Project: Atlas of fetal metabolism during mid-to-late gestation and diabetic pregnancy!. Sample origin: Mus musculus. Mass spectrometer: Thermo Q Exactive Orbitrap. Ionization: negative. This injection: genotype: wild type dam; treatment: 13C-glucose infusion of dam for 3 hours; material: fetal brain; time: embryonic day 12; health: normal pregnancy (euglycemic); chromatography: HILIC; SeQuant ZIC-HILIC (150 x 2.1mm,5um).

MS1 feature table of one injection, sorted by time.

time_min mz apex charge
1.40 885.546 3.8e6 1
1.40 883.531 2.8e6 1
1.40 834.526 2.2e6 1
1.40 810.526 1.2e6 1
1.40 857.515 9.1e5 1
1.40 747.515 8.1e5 -
1.40 760.512 7.8e5 1
1.40 748.524 7.4e5 1
1.40 786.527 6.7e5 1
1.40 806.494 5.2e5 1
1.40 838.557 4.3e5 1
1.40 808.510 3.7e5 1
1.40 832.510 3.3e5 -
1.40 833.515 3.0e5 -
1.40 732.479 2.8e5 1
1.40 758.495 2.8e5 1
1.45 485.280 6.6e7 1
1.45 547.281 2.2e7 1
1.45 653.299 2.1e6 1
1.45 764.519 6.9e5 1
1.45 868.567 5.1e5 1
1.45 746.510 4.8e5 -
1.45 722.511 3.7e5 1
1.45 738.504 3.1e5 1
1.45 77.478 2.9e5 -
1.49 325.183 6.5e6 1
1.49 697.288 6.2e6 1
1.49 339.198 2.7e6 1
1.49 842.552 9.8e5 1
1.49 790.520 7.9e5 1
1.49 255.279 7.8e5 -
1.49 844.566 7.2e5 1
1.49 321.173 5.5e5 -
1.49 293.178 4.3e5 -
1.49 279.162 4.2e5 -
1.49 283.276 4.1e5 -
1.49 335.151 3.8e5 -
1.49 816.536 3.5e5 1
1.49 485.317 3.5e5 -
1.49 866.552 3.4e5 1
1.49 313.078 3.4e5 -
1.49 485.394 3.3e5 -
1.54 255.232 1.2e8 1
1.54 283.263 9.0e7 1
1.54 311.167 6.9e6 1
1.54 447.132 4.6e6 1
1.54 281.248 4.6e6 1
1.54 792.537 3.4e6 1
1.54 820.568 2.6e6 1
1.54 297.152 2.1e6 1
1.54 818.552 2.0e6 1
1.54 280.318 1.7e6 1
1.54 297.243 1.2e6 1
1.54 308.295 1.2e6 1
1.54 265.147 1.1e6 -
1.54 327.231 1.0e6 1
1.54 269.248 9.7e5 1
1.54 846.583 8.0e5 1
1.54 384.310 7.8e5 1
1.54 400.305 7.4e5 1
1.54 279.233 7.1e5 -
1.54 280.198 6.3e5 -
1.54 227.189 5.3e5 -
1.54 280.294 3.8e5 -
1.54 227.107 3.7e5 -
1.54 227.240 3.6e5 -
1.54 356.279 2.8e5 -
1.54 280.333 2.8e5 -
1.59 227.200 8.3e7 1
1.59 280.212 3.2e6 1
1.59 357.300 2.8e6 1
1.59 199.169 2.3e6 1
1.59 255.250 1.8e6 1
1.59 280.135 1.3e6 1
1.59 241.216 1.3e6 1
1.59 255.188 1.0e6 1
1.59 253.216 9.8e5 1
1.59 303.232 9.6e5 1
1.59 329.268 8.4e5 1
1.59 269.211 8.2e5 -
1.59 401.289 7.5e5 1
1.59 239.059 7.1e5 -
1.59 339.227 6.7e5 1
1.59 213.185 6.0e5 -
1.59 271.227 4.9e5 -
1.59 311.294 4.8e5 1
1.59 326.268 4.8e5 -
1.59 280.238 4.7e5 1
1.59 374.199 4.6e5 -
1.59 298.237 4.3e5 -
1.59 508.471 3.8e5 -
1.59 299.257 3.7e5 -
1.59 449.149 3.6e5 -
1.59 870.582 3.6e5 1
1.59 281.281 3.4e5 -
1.59 248.079 3.3e5 -
1.59 278.197 3.3e5 -
1.59 341.279 3.0e5 -
1.59 376.215 2.9e5 -
1.59 536.502 2.8e5 -
1.63 280.263 3.9e8 1
1.63 278.248 4.4e7 1
1.63 282.279 5.5e6 1
1.63 342.263 5.2e6 1
1.63 205.158 3.4e6 1
1.63 324.253 2.7e6 1
1.63 70.066 8.9e5 -
1.63 340.248 8.1e5 1
1.63 255.340 6.9e5 -
1.63 255.273 6.5e5 -
1.63 185.153 6.0e5 -
1.63 283.314 6.0e5 -
1.63 323.269 5.8e5 -
1.63 283.389 5.2e5 -
1.63 227.235 4.8e5 -
1.63 419.256 4.8e5 -
1.63 227.291 4.7e5 -
1.63 255.127 4.6e5 -
1.63 283.208 4.5e5 -
1.63 244.136 4.3e5 -
1.63 187.115 3.9e5 -
1.63 355.167 3.4e5 -
1.63 341.243 3.3e5 -
1.63 227.112 3.1e5 -
1.63 283.139 3.1e5 -
1.63 408.204 3.0e5 -
1.63 269.139 3.0e5 -
1.68 296.258 2.8e7 1
1.68 157.122 1.6e7 1
1.68 254.248 1.1e7 1
1.68 294.243 1.0e7 1
1.68 310.238 5.7e6 1
1.68 292.227 4.6e6 1
1.68 171.138 4.3e6 1
1.68 276.232 1.8e6 1
1.68 280.276 1.6e6 1
1.68 308.222 1.4e6 1
1.68 226.216 8.0e5 -
1.68 385.177 7.8e5 1
1.68 256.100 7.1e5 -
1.68 385.164 7.1e5 1
1.68 265.107 6.3e5 -
1.68 281.213 4.8e5 -
1.68 280.219 4.8e5 -
1.68 253.144 4.3e5 -
1.68 401.159 4.0e5 -
1.68 324.217 3.8e5 -
1.68 322.201 3.6e5 -
1.68 356.243 3.5e5 -
1.68 391.199 3.4e5 -
1.68 184.096 3.4e5 -
1.68 332.234 3.1e5 -
1.68 208.133 3.0e5 -
1.68 427.225 2.9e5 -
1.73 312.253 4.5e6 1
1.73 417.154 1.6e6 1
1.73 314.269 1.6e6 1
1.73 326.232 1.1e6 -
1.73 135.043 1.0e6 -
1.73 155.106 6.8e5 -
1.73 198.185 6.2e5 -
1.73 584.355 5.1e5 1
1.73 346.214 4.5e5 -
1.73 452.276 3.7e5 -
1.73 478.291 2.8e5 -
1.78 143.106 2.1e7 1
1.78 233.075 1.5e6 2
1.78 165.039 8.5e5 -
1.78 196.133 7.0e5 -
1.78 323.232 6.2e5 1
1.78 201.123 6.0e5 -
1.78 467.158 4.7e5 -
1.78 500.276 3.8e5 1
1.78 210.148 3.7e5 -
1.78 184.133 3.5e5 -
1.78 582.339 3.2e5 -
1.78 342.227 3.0e5 -
1.78 480.308 2.8e5 -
1.82 328.248 3.0e6 1
1.82 556.323 1.9e6 1
1.82 163.075 1.8e6 -
1.82 148.951 9.1e5 -
1.82 202.053 7.7e5 -
1.82 141.090 4.9e5 -
1.82 182.117 4.4e5 -
1.82 242.175 3.4e5 -
1.82 344.243 2.8e5 -
1.87 170.117 9.4e6 1
1.87 129.090 3.2e6 1
1.87 232.068 8.8e5 -
1.87 280.384 8.6e5 -
1.87 255.116 6.6e5 -
1.87 280.392 6.0e5 -
1.87 224.128 5.3e5 -
1.87 327.137 4.2e5 -
1.87 239.175 4.1e5 -
1.87 198.149 4.0e5 -
1.87 465.143 3.6e5 -
1.87 431.133 3.3e5 -
1.91 352.152 1.2e6 -
